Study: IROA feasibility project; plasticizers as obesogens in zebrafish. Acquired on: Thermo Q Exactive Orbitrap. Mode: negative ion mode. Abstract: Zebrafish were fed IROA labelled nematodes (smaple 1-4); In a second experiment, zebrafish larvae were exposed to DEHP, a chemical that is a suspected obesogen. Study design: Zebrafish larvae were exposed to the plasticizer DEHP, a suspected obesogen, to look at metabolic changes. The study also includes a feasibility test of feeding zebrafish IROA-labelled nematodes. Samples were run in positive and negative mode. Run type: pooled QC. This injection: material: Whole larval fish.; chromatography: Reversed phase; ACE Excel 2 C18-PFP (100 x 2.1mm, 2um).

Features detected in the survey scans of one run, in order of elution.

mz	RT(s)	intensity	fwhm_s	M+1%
103.014	10	8.4e4	31	-
72.992	10	3.7e5	30	-
92.025	10	1.3e5	3	-
88.965	10	1.2e5	1	-
138.031	11	6.5e4	13	-
89.075	14	1.4e5	2	-
88.901	14	9.1e4	1	-
88.965	15	1.3e5	13	-
89.010	15	1.3e5	10	-
89.075	16	1.1e5	1	-
198.936	19	1.4e5	32	-
178.984	21	7.7e4	31	-
220.939	21	3.6e5	30	-
201.968	21	8.5e4	29	-
156.975	22	3.8e5	30	-
118.998	24	3.9e5	32	-
134.994	24	7.5e4	29	-
89.075	26	1.4e5	2	-
88.899	26	1.3e5	1	-
84.990	27	1.1e5	30	-
418.904	28	8.7e4	29	-
128.980	28	6.4e4	30	-
89.075	28	1.5e5	2	-
88.965	29	1.3e5	11	-
88.901	29	9.0e4	2	-
312.942	29	1.5e5	29	-
228.959	30	1.7e5	29	-
88.983	30	2.0e5	2	-
186.965	31	7.4e4	29	-
88.966	32	1.3e5	5	-
89.010	32	1.4e5	6	-
89.075	33	1.3e5	2	-
88.003	33	2.1e5	5	-
160.842	34	2.4e5	1	-
162.839	34	2.2e5	1	-
164.836	34	8.5e4	1	-
170.871	35	7.1e4	3	-
146.934	35	6.6e4	3	-
318.943	35	9.1e4	3	-
92.007	35	7.0e4	36	-
164.927	35	2.7e5	3	-
128.967	35	1.5e5	3	-
508.886	35	8.5e4	2	28
172.940	35	5.1e5	3	-
114.988	35	4.4e5	3	-
216.930	35	2.4e5	3	-
157.963	35	2.4e5	3	-
278.907	35	1.3e5	3	-
160.982	35	1.2e5	3	-
271.944	35	1.1e5	3	-
419.893	35	8.8e4	2	-
280.904	35	7.0e4	3	-
388.938	35	6.7e4	2	-
402.917	36	4.7e5	2	35
148.950	36	3.2e5	3	12
264.926	36	1.5e5	3	19
246.958	36	2.6e5	3	18
244.964	36	1.6e5	3	-
346.887	36	9.2e4	3	-
418.892	36	4.3e5	2	-
85.004	36	4.0e5	6	-
270.943	36	3.4e5	3	-
302.899	36	2.3e5	3	7
330.910	36	1.9e5	3	24
400.900	36	1.4e5	2	36
386.940	36	1.3e5	2	-
89.010	36	1.1e5	3	-
374.900	36	1.0e5	2	-
166.924	36	8.0e4	4	-
532.875	36	6.6e4	2	-
284.905	36	6.4e4	3	-
370.803	36	2.0e5	2	24
434.869	36	1.4e5	2	13
202.950	36	1.2e5	3	-
416.878	36	1.0e5	2	29
420.891	36	7.8e4	2	30
325.320	36	7.5e4	1	-
363.831	36	7.1e4	1	-
297.833	37	2.1e5	1	-
289.846	37	2.1e5	1	25
310.844	37	1.8e5	1	-
318.833	37	1.7e5	1	-
309.838	37	1.5e5	2	-
178.948	37	1.3e5	3	-
268.858	37	1.3e5	2	-
339.842	37	1.2e5	2	-
269.359	37	1.2e5	2	-
340.801	37	9.9e4	2	-
313.844	37	8.8e4	2	-
88.967	37	6.6e4	2	-
331.819	37	6.6e4	1	-
278.861	37	2.4e5	2	-
330.821	37	2.0e5	2	-
270.355	37	1.1e5	2	-
299.367	37	1.1e5	2	-
486.884	37	9.4e4	2	-
89.075	37	8.9e4	2	-
338.930	37	8.2e4	3	-
224.950	37	4.1e5	1	13
240.928	37	3.9e5	1	-
